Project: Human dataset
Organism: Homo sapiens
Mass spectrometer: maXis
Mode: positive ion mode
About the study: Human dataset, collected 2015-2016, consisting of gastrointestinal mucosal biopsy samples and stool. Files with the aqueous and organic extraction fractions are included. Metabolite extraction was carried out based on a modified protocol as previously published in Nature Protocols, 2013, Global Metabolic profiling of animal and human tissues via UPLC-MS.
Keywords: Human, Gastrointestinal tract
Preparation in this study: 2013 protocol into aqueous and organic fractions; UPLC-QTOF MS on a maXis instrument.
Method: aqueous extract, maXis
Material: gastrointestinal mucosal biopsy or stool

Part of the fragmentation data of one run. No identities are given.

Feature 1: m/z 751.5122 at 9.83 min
124.081   8 | 130.163   7 | 136.066   7 | 155.090   8 | 158.067   8 | 159.102   8 | 168.107   8 | 180.115   8 | 233.171   7 | 309.191   7 | 315.151   7 | 317.189   8 | 328.113   7 | 387.857   8 | 393.163   7 | 422.375   7 | 433.743   7 | 477.190   12 | 481.696   8 | 489.322   7 | 497.387   8 | 500.514   7 | 537.247   7 | 545.782   7 | 583.910   7 | 585.363   7 | 612.800   8 | 619.321   7 | 637.354   7 | 639.109   9 | 652.710   7 | 669.396   7 | 711.929   7 | 712.667   8 | 724.891   7 | 751.513   100

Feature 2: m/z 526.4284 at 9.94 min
98.985   9 | 104.107   26 | 124.999   8 | 133.086   31 | 134.087   14 | 137.135   9 | 144.083   8 | 153.166   8 | 155.014   13 | 166.058   9 | 175.086   8 | 177.111   17 | 184.074   100 | 185.079   12 | 239.154   8 | 247.235   12 | 258.110   13 | 283.165   11 | 284.189   8 | 295.002   8 | 319.085   9 | 327.203   37 | 336.797   8 | 339.277   10 | 341.303   29 | 342.306   11 | 357.207   8 | 357.327   9 | 362.076   8 | 390.126   8 | 401.493   8 | 435.482   8 | 490.352   8 | 506.366   10 | 522.760   8 | 524.369   15

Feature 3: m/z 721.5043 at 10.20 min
99.054   6 | 102.070   6 | 131.057   6 | 132.103   5 | 132.992   5 | 143.943   6 | 165.018   5 | 171.072   6 | 177.093   6 | 184.078   5 | 237.086   5 | 240.025   7 | 243.143   5 | 296.080   5 | 312.295   5 | 336.395   5 | 359.135   6 | 389.678   6 | 393.317   5 | 411.997   6 | 440.484   6 | 453.913   5 | 455.097   5 | 489.735   7 | 510.825   5 | 515.563   5 | 540.948   8 | 544.365   6 | 578.756   5 | 590.323   5 | 622.032   10 | 626.005   5 | 633.301   8 | 690.339   5 | 719.761   5 | 721.507   100

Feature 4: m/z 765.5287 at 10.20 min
129.116   12 | 146.095   13 | 147.025   16 | 171.979   15 | 177.138   13 | 191.119   12 | 199.161   12 | 201.130   12 | 213.086   11 | 245.124   12 | 340.808   13 | 351.658   11 | 379.116   12 | 412.377   13 | 467.346   14 | 468.323   12 | 473.432   12 | 475.708   12 | 483.274   14 | 512.038   11 | 514.321   12 | 544.165   12 | 545.231   12 | 554.783   12 | 571.806   11 | 618.251   11 | 622.012   18 | 628.368   12 | 646.395   11 | 659.904   13 | 679.687   12 | 685.609   12 | 695.930   11 | 748.082   12 | 763.599   12 | 765.530   100

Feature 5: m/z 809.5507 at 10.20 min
119.052   11 | 120.087   9 | 129.103   10 | 184.073   9 | 193.974   9 | 226.114   10 | 228.921   10 | 245.130   10 | 265.108   9 | 268.127   11 | 279.272   9 | 334.693   10 | 371.286   11 | 383.153   9 | 455.959   9 | 456.218   12 | 460.958   11 | 471.235   9 | 472.705   10 | 500.309   10 | 523.770   10 | 535.192   9 | 560.418   9 | 573.263   11 | 586.013   9 | 586.312   10 | 619.856   9 | 640.932   9 | 647.615   10 | 648.649   12 | 693.359   10 | 786.600   10 | 793.035   13 | 799.668   12 | 807.634   9 | 809.553   100

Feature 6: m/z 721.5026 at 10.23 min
102.922   5 | 110.072   10 | 120.079   5 | 133.081   5 | 141.099   5 | 152.082   5 | 157.137   5 | 177.112   8 | 236.970   5 | 238.852   4 | 285.139   5 | 306.161   5 | 310.164   5 | 313.225   5 | 332.200   5 | 387.724   4 | 422.170   5 | 440.471   5 | 453.239   5 | 474.000   4 | 486.315   7 | 489.352   5 | 499.846   5 | 514.461   5 | 523.302   4 | 527.009   4 | 559.613   8 | 562.455   5 | 563.192   4 | 579.283   5 | 585.084   5 | 585.825   5 | 622.028   8 | 669.252   4 | 699.052   4 | 721.502   100

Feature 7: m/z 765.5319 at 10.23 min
120.079   7 | 173.124   5 | 187.104   5 | 225.226   4 | 230.045   4 | 235.783   6 | 237.132   5 | 245.121   5 | 256.090   5 | 315.175   4 | 369.192   4 | 373.799   4 | 374.962   5 | 377.111   5 | 386.190   6 | 387.195   5 | 492.390   5 | 508.080   4 | 530.840   5 | 531.767   5 | 542.699   5 | 563.159   5 | 570.355   6 | 578.996   4 | 621.363   4 | 629.820   5 | 638.058   5 | 662.427   5 | 664.000   5 | 672.365   6 | 682.216   4 | 688.860   5 | 690.323   5 | 692.919   4 | 749.879   5 | 765.529   100

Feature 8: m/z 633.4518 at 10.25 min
161.043   2 | 163.035   2 | 184.076   2 | 188.102   2 | 223.143   2 | 232.916   2 | 238.981   2 | 270.888   2 | 279.165   2 | 283.180   2 | 297.115   2 | 298.173   2 | 303.000   2 | 311.010   2 | 311.273   2 | 339.692   2 | 372.323   2 | 397.416   2 | 409.154   2 | 413.926   2 | 423.198   2 | 434.851   2 | 445.943   2 | 446.965   2 | 457.363   2 | 474.022   2 | 478.926   2 | 480.280   2 | 486.974   2 | 491.155   2 | 517.350   2 | 535.869   2 | 552.755   2 | 570.066   2 | 592.317   2 | 633.452   100

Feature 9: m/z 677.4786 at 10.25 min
85.896   3 | 166.085   3 | 175.089   3 | 177.109   3 | 184.073   18 | 243.153   3 | 254.141   3 | 323.147   2 | 323.931   3 | 339.142   2 | 360.219   3 | 367.778   2 | 370.823   3 | 374.222   2 | 391.125   3 | 392.875   3 | 393.424   3 | 410.339   3 | 425.268   3 | 431.016   3 | 441.704   3 | 466.482   3 | 482.758   3 | 485.925   2 | 507.484   3 | 528.134   3 | 537.095   2 | 538.309   3 | 540.023   3 | 542.936   4 | 567.702   3 | 588.174   3 | 592.734   2 | 622.021   3 | 629.716   3 | 677.480   100

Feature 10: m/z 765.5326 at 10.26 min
133.091   6 | 136.080   7 | 167.074   6 | 175.091   12 | 184.068   6 | 204.133   6 | 215.142   6 | 244.125   6 | 249.091   7 | 270.155   6 | 278.886   6 | 281.131   7 | 284.884   6 | 314.148   6 | 338.886   6 | 342.206   6 | 353.987   6 | 385.775   6 | 455.747   6 | 472.255   8 | 482.268   6 | 489.190   7 | 497.043   6 | 530.410   7 | 531.685   7 | 548.203   7 | 564.893   6 | 578.517   8 | 603.290   6 | 613.846   6 | 624.199   7 | 645.596   7 | 649.435   6 | 659.511   6 | 682.378   7 | 765.532   100

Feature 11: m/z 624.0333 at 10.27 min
393.970   5 | 413.977   4 | 455.986   3 | 475.994   5 | 477.989   5 | 540.004   16 | 558.015   6 | 622.029   100 | 624.031   4

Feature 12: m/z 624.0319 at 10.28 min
393.967   3 | 475.991   3 | 477.987   6 | 540.005   14 | 558.014   5 | 622.029   100 | 624.034   3

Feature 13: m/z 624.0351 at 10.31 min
393.966   5 | 455.984   3 | 475.993   3 | 477.988   7 | 540.005   14 | 558.014   5 | 622.029   100 | 624.033   4

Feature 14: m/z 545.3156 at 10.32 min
176.025   21 | 177.048   27 | 184.103   23 | 184.944   23 | 216.194   21 | 216.985   20 | 217.114   31 | 239.012   21 | 240.111   24 | 298.857   21 | 316.909   25 | 335.018   23 | 344.418   30 | 356.391   20 | 360.151   24 | 362.704   22 | 370.865   21 | 373.406   26 | 390.252   35 | 394.478   25 | 396.389   22 | 404.706   22 | 406.112   24 | 430.262   22 | 437.240   21 | 440.714   22 | 445.270   22 | 447.287   29 | 485.753   24 | 488.263   24 | 489.256   23 | 505.317   32 | 542.801   21 | 543.305   29 | 545.318   100

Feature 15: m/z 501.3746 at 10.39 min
133.084   1 | 239.101   1 | 257.146   1 | 305.160   1 | 343.112   1 | 343.191   1 | 498.286   1 | 498.784   1 | 501.374   100

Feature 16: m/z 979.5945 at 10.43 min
101.075   7 | 104.109   8 | 110.066   15 | 120.085   7 | 147.117   7 | 167.059   7 | 177.080   10 | 203.096   7 | 204.090   8 | 255.139   7 | 293.112   8 | 296.186   8 | 321.186   8 | 330.128   8 | 338.179   7 | 341.304   8 | 367.271   8 | 383.336   7 | 409.223   7 | 486.320   8 | 486.561   7 | 549.369   7 | 552.148   8 | 622.054   8 | 622.356   8 | 642.672   8 | 666.049   7 | 691.804   8 | 716.450   7 | 828.142   7 | 877.922   7 | 879.444   7 | 897.072   9 | 918.020   8 | 963.023   7 | 979.597   100

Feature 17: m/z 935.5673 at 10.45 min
156.082   1 | 171.117   1 | 182.059   2 | 217.126   1 | 225.011   1 | 227.157   1 | 255.137   2 | 256.138   1 | 277.207   2 | 321.129   1 | 322.232   1 | 368.271   1 | 409.722   1 | 416.408   1 | 437.270   1 | 490.771   1 | 519.916   1 | 526.201   1 | 584.983   1 | 634.043   1 | 659.373   1 | 705.708   1 | 727.508   1 | 733.430   1 | 750.436   1 | 753.437   1 | 762.654   1 | 815.459   1 | 822.242   1 | 852.115   1 | 862.096   1 | 862.587   1 | 931.617   2 | 932.618   2 | 933.642   2 | 935.571   100

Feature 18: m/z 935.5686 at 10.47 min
129.106   2 | 136.059   1 | 184.075   1 | 201.099   1 | 203.116   2 | 236.110   1 | 244.091   1 | 279.125   1 | 286.145   1 | 350.226   2 | 386.182   1 | 392.067   1 | 431.326   1 | 455.305   1 | 467.325   2 | 475.175   2 | 486.249   1 | 516.260   1 | 533.274   1 | 540.037   1 | 549.676   2 | 569.306   1 | 627.794   1 | 648.659   1 | 676.966   2 | 679.609   2 | 683.137   1 | 776.068   1 | 776.550   1 | 829.379   1 | 840.633   1 | 856.996   2 | 857.836   1 | 932.647   2 | 933.874   1 | 935.566   100

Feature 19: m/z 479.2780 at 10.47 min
113.000   6 | 133.086   40 | 134.091   12 | 151.098   7 | 158.059   7 | 163.025   7 | 170.089   9 | 177.110   37 | 186.933   6 | 195.125   9 | 239.144   8 | 243.125   7 | 244.785   7 | 246.985   7 | 248.953   6 | 264.820   6 | 269.005   6 | 271.147   9 | 273.064   7 | 277.217   6 | 283.173   24 | 315.176   6 | 317.185   7 | 317.352   6 | 322.028   8 | 343.171   6 | 351.263   7 | 365.147   6 | 377.119   7 | 430.240   7 | 465.246   7 | 476.270   15 | 476.759   15 | 477.265   14 | 477.775   11 | 479.277   100

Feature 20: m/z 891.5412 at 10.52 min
133.086   1 | 195.068   1 | 216.141   1 | 288.121   1 | 335.140   1 | 421.206   1 | 467.075   1 | 483.300   1 | 537.602   1 | 650.353   1 | 824.554   1 | 878.398   1 | 880.505   1 | 887.569   1 | 888.587   1 | 891.544   100

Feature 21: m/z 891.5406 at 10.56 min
120.079   1 | 127.055   1 | 129.100   1 | 130.066   1 | 133.084   1 | 134.089   1 | 159.092   1 | 173.059   1 | 201.125   1 | 215.139   1 | 227.097   1 | 231.088   1 | 237.125   1 | 315.183   1 | 339.189   1 | 341.299   1 | 348.355   1 | 354.169   1 | 402.175   1 | 404.185   1 | 417.087   1 | 439.208   1 | 441.257   1 | 444.931   1 | 463.482   1 | 538.932   1 | 545.787   1 | 565.215   1 | 622.024   1 | 628.524   1 | 685.717   1 | 714.368   1 | 851.214   1 | 887.603   1 | 888.617   1 | 891.543   100

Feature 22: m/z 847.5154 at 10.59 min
843.555   1 | 845.573   1 | 847.517   100

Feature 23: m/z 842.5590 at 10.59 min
120.078   7 | 131.068   20 | 131.085   7 | 133.086   55 | 135.079   12 | 161.098   5 | 163.070   6 | 177.111   26 | 178.111   10 | 211.112   21 | 219.120   7 | 219.176   26 | 220.172   9 | 221.135   7 | 223.124   6 | 233.189   11 | 237.126   22 | 238.135   7 | 247.203   7 | 255.136   13 | 277.213   9 | 278.231   7 | 291.222   6 | 299.161   14 | 300.177   7 | 321.229   9 | 323.233   8 | 367.257   20 | 368.264   7 | 610.084   5 | 622.038   8 | 623.290   5 | 713.398   7 | 781.521   6 | 830.445   6 | 842.555   100

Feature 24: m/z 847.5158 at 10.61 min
102.054   1 | 122.067   1 | 126.070   1 | 130.070   1 | 133.088   1 | 166.083   1 | 170.098   1 | 214.124   1 | 219.171   1 | 222.152   1 | 223.138   1 | 238.136   1 | 261.157   1 | 278.212   1 | 304.123   1 | 323.222   1 | 346.182   1 | 394.138   1 | 478.665   1 | 492.271   1 | 507.265   1 | 525.416   1 | 569.339   1 | 572.349   1 | 573.869   1 | 632.546   1 | 635.507   1 | 650.262   1 | 673.813   1 | 762.280   1 | 843.554   1 | 844.284   1 | 844.556   1 | 844.570   1 | 845.495   1 | 847.516   100

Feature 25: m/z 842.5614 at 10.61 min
117.095   32 | 120.080   35 | 133.086   45 | 135.076   26 | 139.045   19 | 175.098   32 | 177.116   45 | 185.161   19 | 211.114   31 | 219.176   47 | 223.133   27 | 224.155   19 | 233.188   26 | 234.189   30 | 238.122   23 | 255.133   64 | 257.150   18 | 259.205   26 | 275.206   19 | 277.216   34 | 284.176   26 | 307.177   24 | 323.240   19 | 361.921   20 | 367.262   100 | 368.264   27 | 403.178   20 | 406.699   19 | 429.221   18 | 432.232   18 | 486.249   20 | 629.381   23 | 680.378   19 | 741.711   19 | 831.128   20 | 842.562   89

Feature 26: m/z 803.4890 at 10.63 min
133.087   1 | 799.538   1 | 800.537   1 | 803.490   100

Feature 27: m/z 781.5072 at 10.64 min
91.053   28 | 105.069   51 | 107.050   51 | 115.056   20 | 117.072   29 | 119.050   28 | 131.070   30 | 133.086   82 | 136.079   23 | 177.111   76 | 184.068   31 | 209.096   26 | 211.112   36 | 212.107   22 | 219.128   39 | 219.174   100 | 220.183   49 | 231.174   29 | 233.192   23 | 237.127   96 | 255.139   65 | 256.139   21 | 277.212   39 | 281.150   20 | 285.144   20 | 299.161   33 | 300.169   21 | 321.238   29 | 323.239   60 | 367.258   79 | 368.266   32 | 419.231   24 | 461.236   25 | 517.024   26 | 578.153   22 | 581.657   20

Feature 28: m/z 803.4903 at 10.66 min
803.225   1 | 803.490   100 | 803.620   1

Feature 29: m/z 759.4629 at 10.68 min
136.064   1 | 140.037   1 | 156.077   1 | 168.107   1 | 175.099   1 | 177.104   1 | 184.072   6 | 184.119   1 | 185.077   1 | 227.757   1 | 252.017   1 | 258.965   1 | 273.034   1 | 276.336   1 | 367.202   1 | 383.414   1 | 388.442   1 | 407.007   1 | 427.240   1 | 448.688   1 | 459.954   1 | 460.407   1 | 506.969   1 | 509.259   1 | 511.995   1 | 545.434   1 | 575.558   1 | 592.317   1 | 605.120   1 | 617.307   1 | 657.631   1 | 661.311   1 | 664.272   1 | 682.326   1 | 757.479   1 | 759.464   100

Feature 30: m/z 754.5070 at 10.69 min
91.070   9 | 105.072   12 | 107.050   14 | 119.054   10 | 131.068   11 | 133.064   13 | 133.086   31 | 149.098   9 | 159.078   8 | 165.097   9 | 175.095   14 | 177.111   29 | 184.071   17 | 195.085   13 | 209.098   16 | 211.108   21 | 212.119   13 | 219.120   9 | 219.171   41 | 220.177   13 | 221.137   18 | 233.192   12 | 237.127   21 | 255.138   31 | 277.217   11 | 278.218   13 | 279.219   10 | 281.151   11 | 299.156   17 | 323.229   12 | 367.261   29 | 368.264   9 | 405.207   9 | 585.281   10 | 693.994   9 | 754.503   100

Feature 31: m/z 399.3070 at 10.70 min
100.959   11 | 110.981   11 | 111.037   11 | 115.963   45 | 117.069   11 | 117.960   45 | 131.974   24 | 135.083   11 | 135.983   12 | 138.958   12 | 161.038   11 | 207.019   10 | 214.127   11 | 217.100   17 | 221.046   11 | 227.970   11 | 229.930   15 | 247.926   25 | 249.037   12 | 269.939   13 | 274.101   11 | 294.107   11 | 298.936   11 | 329.965   12 | 330.059   15 | 334.933   13 | 359.018   11 | 367.763   11 | 373.961   15 | 393.967   11 | 399.309   100

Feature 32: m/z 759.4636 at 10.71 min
184.075   1 | 759.464   100

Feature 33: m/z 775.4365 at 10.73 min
77.055   7 | 102.054   6 | 124.998   6 | 170.994   8 | 184.070   9 | 207.115   6 | 219.116   6 | 227.064   6 | 244.056   6 | 249.097   6 | 303.180   6 | 320.145   6 | 339.292   6 | 339.883   6 | 345.938   7 | 348.805   7 | 399.327   8 | 412.252   6 | 412.373   6 | 440.016   6 | 455.233   6 | 495.247   5 | 515.952   6 | 537.570   7 | 540.208   6 | 542.936   7 | 547.998   6 | 549.350   6 | 550.680   6 | 555.130   6 | 575.983   6 | 618.380   6 | 736.981   6 | 747.113   7 | 757.463   7 | 775.434   100

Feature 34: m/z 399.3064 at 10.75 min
105.879   7 | 115.965   26 | 117.958   21 | 118.967   7 | 119.956   11 | 125.002   6 | 126.962   9 | 131.977   24 | 135.080   11 | 139.031   6 | 149.992   11 | 159.970   8 | 165.005   6 | 225.985   6 | 229.923   10 | 244.934   8 | 246.925   9 | 247.934   18 | 251.916   6 | 253.047   6 | 256.014   6 | 269.937   12 | 271.078   6 | 289.979   7 | 309.953   6 | 311.950   6 | 316.130   11 | 327.112   7 | 329.963   12 | 331.951   11 | 351.968   7 | 393.980   7 | 399.305   100

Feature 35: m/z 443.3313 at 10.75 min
110.037   6 | 112.990   6 | 114.968   7 | 118.919   6 | 131.005   6 | 132.955   7 | 142.863   7 | 165.097   6 | 174.983   7 | 182.887   8 | 191.981   6 | 195.961   7 | 205.080   8 | 228.834   8 | 239.018   6 | 247.031   8 | 261.127   6 | 284.870   8 | 293.170   7 | 299.191   7 | 317.189   6 | 321.211   7 | 322.208   7 | 324.239   6 | 331.812   7 | 334.816   7 | 339.219   27 | 340.221   6 | 341.242   8 | 358.845   6 | 361.750   7 | 374.003   8 | 382.044   7 | 425.198   6 | 434.000   6 | 443.332   100

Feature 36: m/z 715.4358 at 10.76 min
124.083   1 | 139.078   1 | 152.053   1 | 168.110   1 | 184.072   1 | 185.125   1 | 190.069   1 | 201.093   1 | 208.141   1 | 220.183   1 | 221.123   1 | 238.133   1 | 316.169   1 | 318.846   1 | 349.166   1 | 365.149   1 | 368.683   1 | 393.234   1 | 407.120   1 | 426.327   1 | 430.504   1 | 465.240   1 | 470.078   1 | 501.864   1 | 508.484   1 | 509.297   1 | 580.941   1 | 582.304   1 | 584.094   1 | 611.963   1 | 620.515   1 | 635.266   1 | 686.887   1 | 712.469   1 | 713.469   1 | 715.435   100

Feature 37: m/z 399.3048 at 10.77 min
98.906   10 | 98.966   9 | 99.996   10 | 110.035   12 | 115.965   14 | 116.971   21 | 117.962   22 | 118.965   9 | 120.957   11 | 133.972   9 | 152.955   9 | 159.966   13 | 161.053   9 | 184.876   10 | 186.982   10 | 204.972   9 | 217.104   9 | 227.929   14 | 247.931   17 | 255.966   10 | 269.939   11 | 284.937   12 | 287.945   9 | 288.967   13 | 289.911   10 | 293.950   9 | 295.023   10 | 300.797   10 | 311.944   20 | 319.024   10 | 338.003   11 | 351.961   13 | 358.000   10 | 373.966   13 | 393.968   14 | 399.307   100

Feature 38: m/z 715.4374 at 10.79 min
715.437   100

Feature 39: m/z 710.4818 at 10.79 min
91.055   18 | 105.069   23 | 106.076   8 | 107.049   8 | 117.069   8 | 119.051   10 | 131.074   9 | 133.065   24 | 133.086   63 | 135.080   8 | 149.092   9 | 161.094   8 | 175.094   11 | 177.111   28 | 209.097   12 | 211.110   34 | 219.119   9 | 219.173   32 | 221.137   9 | 233.190   15 | 237.127   33 | 238.127   8 | 255.135   42 | 256.142   14 | 265.165   12 | 277.216   14 | 281.151   13 | 299.161   25 | 323.236   8 | 367.258   26 | 368.273   8 | 382.168   10 | 385.166   8 | 581.326   13 | 582.338   7 | 710.482   100

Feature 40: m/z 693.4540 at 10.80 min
91.051   8 | 105.068   17 | 107.050   10 | 121.066   8 | 133.065   10 | 133.086   13 | 143.094   9 | 144.072   5 | 151.075   5 | 169.100   5 | 177.112   12 | 188.099   6 | 209.087   8 | 211.114   8 | 212.110   7 | 219.173   28 | 220.176   8 | 221.179   9 | 234.855   5 | 237.128   17 | 255.136   14 | 299.159   10 | 321.218   7 | 323.233   7 | 326.284   7 | 366.246   5 | 367.194   100 | 367.255   14 | 368.194   35 | 369.215   6 | 385.207   10 | 458.999   6 | 627.370   6 | 684.849   6 | 691.488   10 | 691.497   11
